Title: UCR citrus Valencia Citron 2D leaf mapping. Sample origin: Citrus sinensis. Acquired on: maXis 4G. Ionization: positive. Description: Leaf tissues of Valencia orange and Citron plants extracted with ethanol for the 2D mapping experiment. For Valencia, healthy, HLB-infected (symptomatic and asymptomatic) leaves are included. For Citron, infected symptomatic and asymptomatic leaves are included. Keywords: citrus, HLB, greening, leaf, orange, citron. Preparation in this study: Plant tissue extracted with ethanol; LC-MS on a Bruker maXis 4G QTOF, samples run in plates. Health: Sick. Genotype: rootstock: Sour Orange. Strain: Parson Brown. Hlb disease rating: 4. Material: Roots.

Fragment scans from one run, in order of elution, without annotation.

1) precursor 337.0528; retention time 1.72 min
Abundant (above 30% of base peak): m/z 337.052
Low abundance (below 10%): m/z 81.069 85.028 91.054 119.046 121.069 147.043 149.057 152.983 156.077 174.124 192.074 193.049 201.013 210.976 216.047 226.016 239.993 250.038 255.066 259.054 272.131 279.059 291.134 294.919 305.116 305.990 308.899 312.927 313.043 315.108 316.098 316.870 317.943 319.107 335.165

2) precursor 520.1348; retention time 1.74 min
Abundant (above 30% of base peak): m/z 193.049 520.134
Less abundant (10-30%): m/z 194.052 215.030 331.099 355.103
Low abundance (below 10%): m/z 85.029 129.054 133.031 178.026 201.005 219.017 237.025 285.026 356.105 424.114 501.159

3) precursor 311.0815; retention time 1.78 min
Abundant (above 30% of base peak): m/z 279.063
Less abundant (10-30%): m/z 105.033 193.052 267.016 297.079 309.031
Low abundance (below 10%): m/z 95.048 106.037 142.077 152.962 170.028 175.045 194.051 219.022 227.053 227.092 233.983 237.024 238.977 241.224 250.121 265.044 270.047 273.046 280.077 281.079 284.056 288.069 289.069 289.094 290.082 291.045 294.065 294.916 295.017 300.072

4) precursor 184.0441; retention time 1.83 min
Abundant (above 30% of base peak): m/z 91.053 97.968 141.958 159.969
Less abundant (10-30%): m/z 98.966 131.974 136.953 142.991 143.988 145.043 159.918 162.038 172.973 177.981
Low abundance (below 10%): m/z 141.933 143.955 165.962 171.993 175.020

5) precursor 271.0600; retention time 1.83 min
Abundant (above 30% of base peak): m/z 91.054
Less abundant (10-30%): m/z 134.044 177.024 216.977 221.081 228.098 231.029 246.039 250.063 252.084 253.092 264.064 271.056
Low abundance (below 10%): m/z 116.026 116.983 129.019 139.064 139.110 146.988 150.089 161.025 163.035 175.071 191.028 208.009 209.050 212.041 227.049 227.172 227.954 229.043 234.074 245.999 248.049 256.098 267.060

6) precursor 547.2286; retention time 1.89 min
Abundant (above 30% of base peak): m/z 547.229
Less abundant (10-30%): m/z 263.090 544.175
Low abundance (below 10%): m/z 91.055 110.031 116.035 121.063 122.065 130.056 134.046 152.109 161.137 188.074 189.092 203.033 206.082 207.066 214.071 219.015 227.071 234.072 245.081 260.086 272.056 281.061 299.033 314.165 339.897 383.137 404.494 442.153 453.491 465.135 501.961 528.133 545.117

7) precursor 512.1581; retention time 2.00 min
Abundant (above 30% of base peak): m/z 229.085
Less abundant (10-30%): m/z 175.040 230.090 391.138
Low abundance (below 10%): m/z 187.040 187.075 512.157

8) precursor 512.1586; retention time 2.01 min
Abundant (above 30% of base peak): m/z 229.085
Less abundant (10-30%): m/z 187.038 230.090 391.139
Low abundance (below 10%): m/z 175.038 188.043 392.138 512.154

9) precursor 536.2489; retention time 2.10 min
Abundant (above 30% of base peak): m/z 223.097 536.246
Less abundant (10-30%): m/z 121.026 121.064 152.106
Low abundance (below 10%): m/z 105.044 109.029 122.032 145.050 146.097 153.106 177.030 177.048 189.019 205.082 207.069 222.887 222.937 224.097 240.097 260.982 275.081 289.058 334.957 367.136 369.051 377.217 381.172 385.148 387.682 401.330 408.018 460.070 487.035 499.199 533.145

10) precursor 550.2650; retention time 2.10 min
Abundant (above 30% of base peak): m/z 121.063 203.070 204.071 526.993 550.272
Less abundant (10-30%): m/z 80.033 145.032 147.042 152.106 160.055 160.070 173.093 179.049 215.045 256.065 307.012 344.106 386.174 409.131 423.124 472.653 486.974 509.405 519.468 520.984 538.497 548.250
Low abundance (below 10%): m/z 87.041 159.116 202.928 300.015 317.882 329.098 472.195 483.397 496.804

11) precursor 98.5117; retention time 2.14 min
Abundant (above 30% of base peak): m/z 86.005 87.004 96.009

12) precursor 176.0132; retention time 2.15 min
Abundant (above 30% of base peak): m/z 111.044 140.957 149.008 152.948 153.068 156.965 166.006 167.039 169.950 176.013
Less abundant (10-30%): m/z 118.086

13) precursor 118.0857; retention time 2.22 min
Abundant (above 30% of base peak): m/z 118.085
Low abundance (below 10%): m/z 94.993

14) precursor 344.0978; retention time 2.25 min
Abundant (above 30% of base peak): m/z 134.061
Less abundant (10-30%): m/z 320.063 344.096
Low abundance (below 10%): m/z 81.034 116.048 135.061 163.077 183.061 235.009 271.055 303.068 306.089 311.065 321.075 334.057

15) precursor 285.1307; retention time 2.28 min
Abundant (above 30% of base peak): m/z 285.127
Less abundant (10-30%): m/z 162.031 234.956 243.054 258.069 264.074 283.117
Low abundance (below 10%): m/z 111.119 135.079 150.067 174.055 185.034 190.969 191.059 196.057 200.066 210.057 215.053 230.080 233.069 235.052 236.041 236.989 247.082 251.020 254.043 261.047 262.942 263.910 264.908 265.160 265.258 267.949 279.905 282.036 283.268

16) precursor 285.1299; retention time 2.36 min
Abundant (above 30% of base peak): m/z 285.132
Less abundant (10-30%): m/z 220.052 277.035
Low abundance (below 10%): m/z 95.093 105.070 107.048 111.079 121.025 129.056 147.114 155.063 185.093 189.054 196.942 201.015 203.082 219.813 227.031 227.132 229.088 233.058 236.105 239.932 243.056 244.938 247.072 250.105 253.008 253.130 255.108 259.113 260.916 268.096 270.158 273.080 274.078

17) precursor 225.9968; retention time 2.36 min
Abundant (above 30% of base peak): m/z 174.986 184.970
Less abundant (10-30%): m/z 85.068 137.068 152.978 157.057 160.041 161.959 173.095 181.015 181.096 185.032 202.952 202.981 204.052 207.987
Low abundance (below 10%): m/z 84.958 105.033 122.059 123.077 125.967 128.059 131.085 138.064 156.960 160.979 175.040 186.067 187.041 197.000 214.054 222.067

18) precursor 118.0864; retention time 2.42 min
Abundant (above 30% of base peak): m/z 118.085
Low abundance (below 10%): m/z 96.990

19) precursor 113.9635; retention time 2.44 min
Abundant (above 30% of base peak): m/z 90.948 113.964
Less abundant (10-30%): m/z 108.958
Low abundance (below 10%): m/z 90.928

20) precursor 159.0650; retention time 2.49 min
Abundant (above 30% of base peak): m/z 106.990 125.002 159.068
Less abundant (10-30%): m/z 102.095 125.961
Low abundance (below 10%): m/z 97.009 98.976 105.066 112.073 113.963 116.973 131.973 143.016 143.975 147.031

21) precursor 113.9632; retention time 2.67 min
Abundant (above 30% of base peak): m/z 90.945 113.965

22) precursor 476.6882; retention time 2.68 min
Abundant (above 30% of base peak): m/z 444.692 476.688
Less abundant (10-30%): m/z 130.065 445.189
Low abundance (below 10%): m/z 159.092 170.059 227.168 231.071 232.104 259.096 267.075 273.066 273.108 299.138 313.112 318.129 349.107 365.131 371.129 373.146 380.132 381.163 388.164 402.165 402.668 409.172 415.165 421.688 435.675 436.174 436.659 445.692 446.195 454.726 457.200 469.689

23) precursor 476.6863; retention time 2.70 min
Abundant (above 30% of base peak): m/z 444.691 476.687
Less abundant (10-30%): m/z 445.187
Low abundance (below 10%): m/z 130.066 143.076 147.047 170.063 217.079 227.167 251.045 253.099 254.092 272.199 274.065 291.112 296.125 300.121 312.918 321.142 324.139 350.154 353.133 366.158 381.155 385.018 389.177 396.153 402.669 409.168 435.679 436.175 437.178 445.691 468.176 468.701 469.206

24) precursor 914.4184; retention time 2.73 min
Abundant (above 30% of base peak): m/z 229.923 321.939 677.976 789.977 914.422
Less abundant (10-30%): m/z 127.040 138.056 140.070 175.041 181.046 202.244 207.071 226.119 229.080 270.125 420.031 451.232 451.919 468.142 531.250 535.172 540.191 545.954 565.954 660.309 679.041 684.187 693.112 693.447 727.945 755.280 771.177 797.356 821.709 859.990 911.419

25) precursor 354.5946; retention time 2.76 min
Abundant (above 30% of base peak): m/z 301.078 303.089 325.077 334.084 343.092
Less abundant (10-30%): m/z 121.025 129.036 134.070 147.115 153.016 158.996 160.004 162.974 191.094 199.039 207.055 214.064 217.079 224.980 237.026 259.092 261.044 262.072 276.992 284.273 287.045 295.045 299.002 309.902 316.050 323.403 325.299 335.096 337.114 340.883 349.076

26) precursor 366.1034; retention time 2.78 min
Abundant (above 30% of base peak): m/z 303.086 325.076 334.080 343.085
Less abundant (10-30%): m/z 153.018 177.008 177.055 203.022 207.064 237.028
Low abundance (below 10%): m/z 83.051 112.988 124.989 129.059 131.002 147.045 161.016 175.039 179.028 182.997 183.043 185.013 191.022 201.009 219.019 221.034 243.024 245.035 259.048 269.034 287.046 301.073 304.093 326.085 344.089 359.044

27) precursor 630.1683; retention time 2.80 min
Abundant (above 30% of base peak): m/z 303.089 465.137 611.191
Less abundant (10-30%): m/z 138.048 147.042 147.076 167.070 177.055 189.079 195.031 214.124 219.022 261.086 267.158 269.083 273.015 288.228 293.142 324.665 337.111 345.092 361.047 365.141 377.172 389.049 401.890 403.968 412.144 466.096 473.166 502.219 517.774 522.125 579.106 591.135 612.517

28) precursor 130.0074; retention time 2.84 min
Abundant (above 30% of base peak): m/z 80.977 84.081 85.029 85.985 97.008 130.007
Less abundant (10-30%): m/z 106.024 106.989 112.002

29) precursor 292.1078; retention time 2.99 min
Abundant (above 30% of base peak): m/z 292.108
Less abundant (10-30%): m/z 157.075
Low abundance (below 10%): m/z 106.025 132.957 142.050 145.078 147.042 149.070 158.017 161.129 175.049 187.055 189.058 211.072 213.092 219.021 219.101 224.106 230.927 234.957 238.037 251.064 260.020 260.993 263.077 264.097 269.934 271.913 274.974 275.050 275.104 277.031 277.081 279.111 279.916 290.122

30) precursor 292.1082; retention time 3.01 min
Abundant (above 30% of base peak): m/z 292.107
Less abundant (10-30%): m/z 157.076
Low abundance (below 10%): m/z 99.974 110.976 114.992 115.040 116.049 134.920 136.069 145.955 158.075 161.136 166.997 174.876 175.059 177.051 189.065 201.167 205.047 219.021 223.059 226.020 236.085 242.081 254.012 259.093 262.984 272.924 273.067 274.115 275.262 276.923 277.014 277.333 279.079 281.019

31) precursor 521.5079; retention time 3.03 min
Abundant (above 30% of base peak): m/z 207.066 208.068 498.489 507.492
Less abundant (10-30%): m/z 121.066 147.031 147.045 165.051 168.150 175.042 178.052 214.995 229.083 237.186 242.995 243.038 259.106 267.069 272.129 337.399 340.132 340.193 350.860 412.000 437.049 441.094 441.312 451.967 458.085 469.852 490.874 499.000 502.489 502.915 509.999 516.496

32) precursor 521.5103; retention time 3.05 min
Abundant (above 30% of base peak): m/z 207.065 507.499
Less abundant (10-30%): m/z 175.037 189.060 275.101 498.498 508.000
Low abundance (below 10%): m/z 127.037 147.040 150.986 171.122 185.053 201.167 207.017 208.069 213.121 217.130 223.901 227.067 237.178 277.095 289.056 319.928 329.173 329.983 351.030 351.115 353.325 369.098 395.485 407.876 425.999 427.188 451.085 476.168 478.104

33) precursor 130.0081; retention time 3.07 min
Abundant (above 30% of base peak): m/z 88.952 97.007 111.969 120.026 127.009 130.011
Less abundant (10-30%): m/z 78.998 102.093 125.002

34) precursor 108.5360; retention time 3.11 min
Abundant (above 30% of base peak): m/z 87.005 96.011 99.013 105.018
Less abundant (10-30%): m/z 86.027

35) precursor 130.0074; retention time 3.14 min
Abundant (above 30% of base peak): m/z 78.997 86.018 90.944 130.005
Less abundant (10-30%): m/z 106.992 107.004 120.022

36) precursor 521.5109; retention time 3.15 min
Abundant (above 30% of base peak): m/z 207.064 498.498 507.504
Less abundant (10-30%): m/z 110.060 171.084 172.997 177.030 202.107 219.156 220.110 235.168 243.047 254.112 255.024 259.093 266.087 277.015 308.098 342.105 351.073 353.102 369.107 438.342 451.118 460.867 480.887 497.046 503.674 505.047 508.012 508.508 509.511 515.960 516.201 516.512 519.254

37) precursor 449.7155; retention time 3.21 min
Abundant (above 30% of base peak): m/z 105.032 130.060 159.092 226.118 240.102 288.088 447.154
Less abundant (10-30%): m/z 115.082 121.065 180.082 183.083 186.059 186.088 198.125 210.115 229.084 239.110 251.112 253.094 271.175 289.035 336.143 356.184 357.159 361.978 371.673 372.170 384.692 385.699 400.177 400.650 400.691 401.684 423.092 436.240 444.350

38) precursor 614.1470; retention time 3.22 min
Abundant (above 30% of base peak): m/z 207.064 249.033 273.056 614.145
Less abundant (10-30%): m/z 81.071 146.004 158.033 173.072 175.033 177.034 181.073 189.060 190.993 195.070 199.069 229.079 231.046 237.027 261.055 274.061 275.060 289.051 295.058 352.164 412.838 429.102 435.014 444.203 451.110 468.686 469.689 471.923 485.099 523.724 596.099 596.170

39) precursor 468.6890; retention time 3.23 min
Abundant (above 30% of base peak): m/z 468.688
Less abundant (10-30%): m/z 130.065
Low abundance (below 10%): m/z 126.999 131.071 159.093 170.062 186.119 196.043 206.093 226.084 226.111 228.100 243.022 251.091 260.065 281.104 295.904 298.086 339.113 340.186 365.816 372.147 381.142 390.148 396.197 404.159 405.157 413.667 419.167 446.689 454.690 455.185 456.189 459.671 460.675 467.148

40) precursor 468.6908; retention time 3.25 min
Abundant (above 30% of base peak): m/z 468.691
Less abundant (10-30%): m/z 130.067 170.059 466.145
Low abundance (below 10%): m/z 136.036 171.024 188.072 201.115 203.179 210.125 219.140 229.011 231.036 274.961 277.093 282.075 284.074 289.135 300.099 309.109 313.125 316.164 319.092 320.084 325.838 326.892 332.122 348.112 369.843 392.180 393.447 409.167 423.167 427.061 454.695 459.686
